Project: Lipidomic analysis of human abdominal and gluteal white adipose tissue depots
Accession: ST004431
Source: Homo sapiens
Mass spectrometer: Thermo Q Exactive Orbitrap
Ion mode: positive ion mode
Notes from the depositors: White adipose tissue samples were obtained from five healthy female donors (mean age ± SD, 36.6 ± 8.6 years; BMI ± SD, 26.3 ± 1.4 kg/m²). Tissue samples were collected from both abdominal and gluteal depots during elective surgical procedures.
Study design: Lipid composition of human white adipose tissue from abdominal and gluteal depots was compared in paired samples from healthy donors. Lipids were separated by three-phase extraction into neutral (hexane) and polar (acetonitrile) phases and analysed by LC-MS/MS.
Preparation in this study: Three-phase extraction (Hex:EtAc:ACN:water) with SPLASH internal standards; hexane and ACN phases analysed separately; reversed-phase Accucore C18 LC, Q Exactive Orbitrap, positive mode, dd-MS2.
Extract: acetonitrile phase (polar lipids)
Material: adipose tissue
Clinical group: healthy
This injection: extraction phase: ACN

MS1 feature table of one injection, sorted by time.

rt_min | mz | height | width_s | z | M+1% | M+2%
28.45 | 593.5991 | 6.2e4 | 29 | - | - | -
28.49 | 363.2533 | 1.3e5 | 504 | - | - | -
28.49 | 550.2188 | 8.8e4 | 488 | - | - | -
28.49 | 638.3099 | 8.3e4 | 204 | - | - | -
28.49 | 298.2024 | 6.2e4 | 56 | - | - | -
28.54 | 337.2165 | 8.7e4 | 568 | - | - | -
28.58 | 313.2741 | 5.6e5 | 1516 | - | - | -
28.58 | 416.3547 | 1.0e5 | 659 | - | - | -
28.63 | 275.2010 | 7.1e4 | 138 | - | - | -
28.63 | 627.5402 | 6.6e4 | 29 | - | - | -
28.63 | 327.2169 | 6.4e4 | 24 | - | - | -
28.63 | 352.2467 | 6.1e4 | 27 | - | - | -
28.63 | 557.8648 | 5.8e4 | 24 | - | - | -
28.67 | 388.3430 | 1.2e5 | 802 | - | - | -
28.67 | 432.2815 | 6.8e4 | 114 | - | - | -
28.67 | 297.1700 | 6.3e4 | 24 | - | - | -
28.67 | 640.5884 | 6.3e4 | 69 | - | - | -
28.67 | 413.2386 | 5.1e4 | 48 | - | - | -
28.71 | 701.7954 | 5.6e4 | 27 | - | - | -
28.71 | 369.2641 | 5.2e4 | 13 | - | - | -
28.76 | 615.4868 | 8.5e4 | 656 | - | - | -
28.76 | 324.2175 | 5.6e4 | 19 | - | - | -
28.76 | 272.2225 | 5.3e4 | 24 | - | - | -
28.80 | 342.8693 | 2.6e5 | 595 | - | - | -
28.80 | 468.8159 | 1.4e5 | 372 | - | - | -
28.80 | 269.1750 | 8.2e4 | 693 | - | - | -
28.80 | 261.1491 | 7.0e4 | 90 | - | - | -
28.80 | 336.2385 | 6.7e4 | 19 | - | - | -
28.80 | 504.3207 | 6.4e4 | 29 | - | - | -
28.80 | 537.1674 | 6.4e4 | 58 | - | - | -
28.85 | 558.5105 | 1.1e5 | 890 | - | - | -
28.85 | 552.5076 | 8.1e4 | 539 | - | - | -
28.85 | 475.4156 | 7.3e4 | 149 | - | - | -
28.85 | 358.2009 | 5.8e4 | 48 | - | - | -
28.85 | 356.3891 | 5.4e4 | 27 | - | - | -
28.89 | 331.0026 | 4.1e5 | 733 | - | - | -
28.89 | 313.3663 | 1.5e5 | 1291 | - | - | -
28.94 | 470.8128 | 1.5e5 | 393 | - | - | -
28.94 | 364.3427 | 1.2e5 | 1280 | - | - | -
28.94 | 276.8789 | 7.3e4 | 186 | - | - | -
